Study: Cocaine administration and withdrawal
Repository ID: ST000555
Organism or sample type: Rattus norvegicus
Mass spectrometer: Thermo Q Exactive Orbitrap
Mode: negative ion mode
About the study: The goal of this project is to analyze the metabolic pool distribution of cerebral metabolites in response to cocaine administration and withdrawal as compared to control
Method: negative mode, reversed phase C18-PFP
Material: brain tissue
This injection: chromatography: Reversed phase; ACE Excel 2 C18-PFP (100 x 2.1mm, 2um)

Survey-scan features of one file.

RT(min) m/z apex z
1.95 369.2 3.8e4 1
1.96 164.0 1.4e6 1
1.96 274.0 4.4e5 1
1.96 434.1 6.4e4 1
1.96 683.1 5.0e4 1
1.97 217.0 1.1e5 -
1.97 358.1 3.7e4 1
2.00 266.0 5.7e4 1
2.00 304.1 4.6e4 1
2.00 134.0 4.3e4 -
2.03 345.1 9.0e4 1
2.05 416.1 4.7e4 1
2.07 173.0 1.0e5 1
2.07 518.2 1.8e5 1
2.07 258.1 1.5e5 1
2.07 235.1 1.2e5 -
2.07 754.1 4.0e4 1
2.07 777.1 3.9e4 1
2.12 188.0 4.9e5 1
2.12 144.0 9.9e4 1
2.13 326.1 2.5e5 1
2.13 514.9 1.3e5 1
2.13 653.0 5.1e4 1
2.13 165.0 4.8e4 1
2.15 518.2 4.9e4 -
2.16 712.2 1.3e5 -
2.16 683.0 6.6e4 1
2.16 597.9 4.3e4 1
2.16 645.0 4.3e4 1
2.16 356.1 1.6e6 1
2.16 712.9 7.8e5 1
2.16 721.9 1.5e5 1
2.16 751.9 6.8e4 1
2.16 194.1 4.5e4 1
2.17 564.9 4.8e5 -
2.17 395.2 7.4e4 1
2.18 208.1 3.0e6 1
2.18 417.1 7.3e5 1
2.18 365.1 4.4e5 1
2.18 207.3 3.7e5 -
2.18 416.3 2.4e5 -
2.18 573.9 1.8e5 1
2.18 648.4 7.2e4 1
2.18 439.2 5.6e4 1
2.18 573.1 5.1e4 -
2.19 412.1 3.0e5 1
2.19 272.2 9.5e4 1
2.19 411.3 9.2e4 -
2.19 549.2 8.3e4 1
2.19 568.9 5.0e4 1
2.19 638.3 4.6e4 1
2.19 434.2 4.1e4 1
2.20 203.1 2.6e6 1
2.20 544.1 2.6e5 1
2.20 427.2 7.3e4 1
2.20 407.0 8.7e5 1
2.20 633.3 1.1e5 1
2.20 429.2 1.0e5 1
2.20 839.1 6.0e4 1
2.20 178.1 3.7e4 1
2.21 241.1 1.1e5 1
2.21 222.1 7.0e4 1
2.22 420.2 3.9e4 1
2.25 356.2 1.8e5 1
2.29 249.1 2.6e5 1
2.29 499.0 5.6e4 1
2.30 176.0 6.6e4 1
2.32 194.1 1.4e5 1
2.32 815.7 5.3e4 1
2.38 122.0 3.7e4 1
2.41 444.1 7.9e4 1
2.42 269.1 3.8e4 1
2.42 851.2 4.6e4 1
2.44 322.1 5.2e4 1
2.46 231.1 1.3e5 1
2.46 224.0 5.5e4 -
2.46 261.1 6.5e4 1
2.50 202.1 8.9e4 1
2.53 822.7 8.3e4 1
2.57 144.0 4.3e4 1
2.58 309.1 4.2e4 1
2.61 414.1 1.6e5 1
2.63 858.2 7.6e4 -
2.64 389.1 2.1e5 1
2.66 422.1 5.6e4 1
2.66 424.1 3.8e4 1
2.69 225.2 6.5e4 1
2.70 236.1 8.1e4 1
2.73 446.1 4.6e4 1
2.74 414.1 2.0e5 1
2.76 187.0 1.1e5 1
2.77 400.2 3.3e5 1
2.77 800.9 5.8e4 1
2.84 739.0 1.1e5 -
2.91 419.1 1.0e5 1
2.91 198.0 5.6e6 1
2.91 200.0 1.7e6 1
2.91 396.9 8.3e5 1
2.91 398.9 5.1e5 1
2.91 821.0 1.2e5 1
